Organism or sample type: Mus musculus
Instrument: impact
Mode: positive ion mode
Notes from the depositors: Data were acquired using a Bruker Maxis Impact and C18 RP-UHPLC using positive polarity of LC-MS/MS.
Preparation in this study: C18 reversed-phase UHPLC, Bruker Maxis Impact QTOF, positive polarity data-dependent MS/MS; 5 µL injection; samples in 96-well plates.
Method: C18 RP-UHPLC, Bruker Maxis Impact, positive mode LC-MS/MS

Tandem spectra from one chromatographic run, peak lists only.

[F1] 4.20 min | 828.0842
[
201.119:39,
219.130:72,
323.167:52,
380.166:48,
392.187:100,
410.195:62,
485.232:50,
747.859:47,
821.387:39,
821.890:55
]

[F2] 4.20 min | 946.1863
[
136.073:40,
199.104:22,
233.145:19,
249.155:60,
277.150:31,
330.197:100,
405.207:34,
431.242:23,
462.227:21,
641.375:37
]

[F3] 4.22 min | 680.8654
[
70.064:5,
110.069:12,
171.073:5,
183.145:5,
189.084:9,
217.077:17,
229.150:100,
230.152:13,
251.145:7,
672.306:5
]

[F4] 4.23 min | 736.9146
[
216.094:82,
217.077:59,
234.104:62,
242.145:42,
507.285:57,
557.319:46,
565.298:44,
593.292:72,
706.375:100,
707.378:46
]

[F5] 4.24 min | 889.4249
[
323.166:58,
392.186:87,
410.197:40,
491.252:34,
526.263:31,
572.233:39,
640.358:100,
641.360:37,
677.301:37,
874.411:36
]

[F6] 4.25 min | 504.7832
[
86.095:10,
136.073:100,
183.145:45,
211.140:26,
228.167:9,
249.155:24,
264.131:9,
339.196:51,
340.198:11,
502.258:15
]

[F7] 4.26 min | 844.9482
[
211.141:50,
216.093:63,
217.078:92,
234.104:100,
242.145:51,
347.186:37,
557.320:100,
615.319:52,
615.821:43,
671.860:43
]

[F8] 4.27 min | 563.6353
[
86.095:32,
106.047:22,
110.068:41,
171.072:30,
183.146:48,
189.083:29,
211.141:33,
216.094:56,
217.078:100,
234.105:24
]

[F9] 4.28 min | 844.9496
[
183.145:40,
211.140:58,
216.094:80,
217.078:100,
234.104:83,
242.145:49,
347.186:37,
557.320:80,
615.318:45,
809.363:39
]

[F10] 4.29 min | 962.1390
[
219.130:63,
323.166:67,
392.186:100,
410.197:73,
491.252:63,
509.263:34,
685.812:38,
840.467:71,
948.441:50,
948.938:41
]

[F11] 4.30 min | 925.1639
[
159.088:100,
211.140:41,
231.166:36,
315.138:59,
848.111:32,
848.445:47,
848.780:35,
881.465:40,
881.800:39,
925.164:67
]

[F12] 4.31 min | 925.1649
[
130.062:27,
159.089:100,
211.141:37,
231.166:33,
298.113:25,
315.139:49,
848.446:29,
848.779:28,
881.467:35,
925.164:54
]

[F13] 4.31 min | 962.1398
[
201.119:35,
219.130:60,
323.166:60,
392.187:100,
410.195:71,
491.252:59,
685.811:38,
840.468:56,
948.438:39,
948.939:43
]

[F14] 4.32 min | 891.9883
[
136.073:60,
169.130:20,
181.093:38,
275.097:21,
292.124:100,
342.233:45,
421.164:69,
681.406:34,
681.909:23,
891.986:84
]

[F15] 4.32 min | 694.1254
[
120.078:80,
227.098:32,
245.124:16,
267.144:100,
295.139:92,
296.143:18,
326.166:31,
351.196:18,
394.206:25,
676.355:43
]

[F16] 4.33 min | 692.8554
[
120.078:92,
227.098:31,
267.145:100,
268.148:20,
295.139:81,
296.142:20,
326.165:27,
351.196:21,
394.205:29,
676.354:33
]

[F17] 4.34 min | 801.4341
[
130.046:41,
147.073:100,
183.145:29,
211.140:33,
217.078:21,
260.156:91,
324.223:25,
470.289:63,
615.318:29,
615.818:20
]

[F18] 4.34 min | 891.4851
[
136.073:80,
181.094:46,
292.125:100,
323.166:48,
342.233:44,
392.185:76,
410.196:50,
421.164:58,
640.355:43,
891.484:68
]

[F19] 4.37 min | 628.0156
[
86.094:27,
136.072:100,
169.130:26,
181.094:55,
183.145:15,
197.124:19,
231.166:36,
275.098:19,
292.124:77,
421.164:39
]

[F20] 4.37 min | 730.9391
[
169.130:100,
197.125:74,
231.166:24,
510.793:31,
559.319:33,
559.820:23,
615.860:39,
616.361:31,
672.400:19,
730.939:51
]

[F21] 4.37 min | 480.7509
[
86.094:8,
119.046:9,
136.072:100,
137.075:11,
147.041:10,
169.130:13,
181.094:30,
292.123:23,
421.166:10,
457.723:11
]

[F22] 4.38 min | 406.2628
[
86.094:17,
120.078:100,
121.081:9,
146.114:20,
233.160:22,
259.196:5
]

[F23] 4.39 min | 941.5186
[
136.072:43,
181.093:26,
292.123:71,
421.163:56,
441.299:24,
730.362:19,
730.938:21,
825.937:20,
826.439:18,
941.519:100
]

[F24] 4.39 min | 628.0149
[
86.094:26,
136.072:100,
169.130:26,
181.093:54,
183.145:18,
197.124:20,
231.165:35,
275.097:17,
292.123:73,
421.164:39
]

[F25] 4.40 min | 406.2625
[
86.094:18,
120.078:100,
121.081:11,
146.114:23,
233.160:20,
259.196:5
]

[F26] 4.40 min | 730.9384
[
169.130:100,
197.124:67,
231.165:18,
510.793:24,
559.317:24,
559.820:17,
615.859:29,
616.360:18,
672.401:15,
730.938:35
]

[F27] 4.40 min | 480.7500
[
119.046:8,
136.072:100,
137.075:7,
147.040:7,
169.130:8,
181.093:22,
292.124:18,
421.166:8,
457.723:10,
458.224:6
]

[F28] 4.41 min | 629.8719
[
86.095:48,
136.072:100,
181.093:57,
183.145:90,
211.140:55,
292.124:71,
342.232:58,
343.155:40,
565.299:38,
593.293:61
]

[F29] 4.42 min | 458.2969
[
166.057:27,
183.145:23,
211.139:18,
223.152:20,
234.119:24,
251.145:100,
252.148:14,
364.228:66,
365.231:16,
376.191:44
]

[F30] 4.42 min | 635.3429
[
70.065:10,
136.072:100,
169.130:14,
181.093:33,
183.144:23,
187.141:41,
215.134:21,
216.095:10,
217.077:17,
292.124:24
]

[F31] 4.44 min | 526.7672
[
120.078:100,
166.083:33,
169.094:19,
199.104:24,
217.129:46,
219.145:41,
227.098:50,
245.124:38,
247.139:28,
326.165:13
]

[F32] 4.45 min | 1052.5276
[
227.099:23,
326.166:31,
491.242:100,
492.245:27,
570.282:19,
735.359:94,
736.362:41,
806.395:27,
887.451:17,
1052.528:77
]

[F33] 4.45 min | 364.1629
[
103.052:16,
120.078:100,
121.082:8,
222.098:5,
228.097:5,
262.119:4,
285.122:6,
317.135:4,
326.139:40,
349.141:5
]

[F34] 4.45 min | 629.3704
[
70.064:36,
86.095:32,
110.069:45,
136.073:50,
183.146:100,
211.140:68,
342.234:68,
343.155:51,
565.299:53,
593.294:83
]

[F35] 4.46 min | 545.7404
[
120.078:30,
358.155:30,
358.657:14,
399.672:100,
400.173:41,
413.669:29,
414.171:15,
422.673:20,
472.207:24,
545.741:26
]

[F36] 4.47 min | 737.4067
[
183.146:67,
189.084:15,
211.140:57,
217.078:37,
245.182:20,
342.233:100,
343.236:21,
615.319:23,
615.820:18,
672.309:14
]

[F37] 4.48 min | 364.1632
[
103.052:20,
120.078:100,
121.081:13,
228.097:5,
285.122:6,
301.078:5,
317.132:5,
319.090:7,
326.140:35,
341.147:7
]

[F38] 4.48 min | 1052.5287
[
227.098:29,
326.166:35,
471.216:17,
491.242:100,
492.244:28,
570.282:19,
735.358:82,
736.362:36,
806.393:22,
1052.528:50
]

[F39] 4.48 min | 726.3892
[
197.125:72,
199.104:41,
227.098:100,
296.191:81,
326.165:43,
342.176:32,
395.258:37,
455.258:36,
475.214:55,
583.313:52
]

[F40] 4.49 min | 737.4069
[
183.146:71,
189.084:16,
211.141:58,
217.078:42,
245.182:21,
342.233:100,
343.236:22,
615.319:19,
615.821:16,
672.310:14
]

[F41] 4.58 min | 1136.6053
[
147.073:7,
260.156:7,
342.175:9,
455.258:12,
601.324:100,
602.327:34,
603.331:7,
638.341:7,
700.387:7,
1032.593:9
]

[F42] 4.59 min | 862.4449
[
136.073:100,
217.130:75,
226.114:39,
235.141:83,
245.125:44,
263.134:38,
340.156:85,
453.238:32,
601.325:52,
836.434:35
]

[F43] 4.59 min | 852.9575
[
130.047:35,
147.073:63,
217.130:34,
235.140:33,
260.154:29,
340.157:29,
342.175:49,
455.258:35,
601.324:100,
602.328:37
]

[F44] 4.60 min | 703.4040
[
86.094:64,
136.073:100,
181.094:36,
183.146:38,
199.176:84,
227.172:89,
231.166:88,
292.124:87,
421.165:47,
647.331:55
]

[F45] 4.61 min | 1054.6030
[
136.073:16,
227.171:26,
292.125:28,
421.165:25,
441.300:24,
518.288:18,
534.247:13,
647.329:54,
648.333:17,
1054.604:100
]

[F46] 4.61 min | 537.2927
[
86.095:28,
136.073:100,
169.130:18,
181.094:21,
199.176:38,
227.172:19,
249.155:10,
258.104:10,
292.127:20,
514.266:11
]

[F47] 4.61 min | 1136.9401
[
147.074:8,
260.156:9,
342.175:10,
455.257:13,
504.272:7,
601.324:100,
602.327:31,
638.340:8,
700.389:7,
1032.593:10
]

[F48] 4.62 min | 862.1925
[
136.072:100,
187.140:39,
217.130:85,
226.116:59,
235.141:87,
245.124:51,
340.156:88,
453.238:33,
601.326:38,
836.429:32
]

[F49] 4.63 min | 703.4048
[
86.095:76,
136.073:100,
181.093:35,
199.177:79,
227.171:82,
231.166:69,
258.104:35,
292.124:71,
421.164:44,
647.329:42
]

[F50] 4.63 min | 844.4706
[
183.146:34,
187.141:95,
188.144:10,
211.140:38,
215.135:47,
245.181:12,
342.233:100,
343.236:22,
431.206:17,
844.471:20
]

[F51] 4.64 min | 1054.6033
[
136.073:23,
227.171:34,
292.124:35,
421.165:34,
441.300:30,
518.289:25,
534.246:18,
647.329:64,
648.333:22,
1054.603:100
]

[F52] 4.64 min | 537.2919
[
70.065:12,
86.094:40,
136.073:100,
137.076:11,
169.130:22,
181.093:27,
199.177:45,
227.172:21,
292.125:24,
515.771:12
]

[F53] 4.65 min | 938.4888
[
205.092:49,
211.140:45,
242.146:31,
292.124:100,
402.170:45,
420.180:38,
615.320:37,
743.395:44,
922.446:37,
938.488:37
]

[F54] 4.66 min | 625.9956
[
188.067:11,
205.094:5,
211.138:5,
292.124:8,
539.994:5,
541.001:10,
559.011:5,
622.020:15,
623.021:100,
624.023:18
]

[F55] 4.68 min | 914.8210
[
173.125:54,
201.120:100,
300.186:68,
340.159:38,
453.237:28,
455.258:28,
475.215:39,
583.317:39,
601.323:35,
653.348:31
]

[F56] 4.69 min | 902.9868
[
130.046:43,
147.073:56,
173.126:36,
201.120:65,
260.157:42,
300.186:78,
342.175:51,
455.256:41,
601.324:100,
602.329:46
]

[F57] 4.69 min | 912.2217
[
173.126:44,
201.120:100,
227.099:28,
300.186:63,
340.156:33,
453.243:22,
475.217:34,
583.313:30,
601.326:35,
653.351:32
]

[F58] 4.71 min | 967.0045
[
227.098:75,
235.140:37,
296.191:32,
326.166:46,
342.175:30,
455.257:41,
475.214:90,
583.314:100,
584.317:35,
638.341:44
]

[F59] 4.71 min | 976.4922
[
136.072:73,
217.129:83,
235.140:100,
245.124:53,
263.134:59,
340.156:52,
360.186:29,
475.214:32,
709.688:35,
710.024:43
]

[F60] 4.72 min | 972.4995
[
136.073:70,
217.130:79,
235.140:100,
245.124:51,
263.134:57,
340.156:46,
453.236:31,
475.214:45,
700.346:33,
710.022:34
]
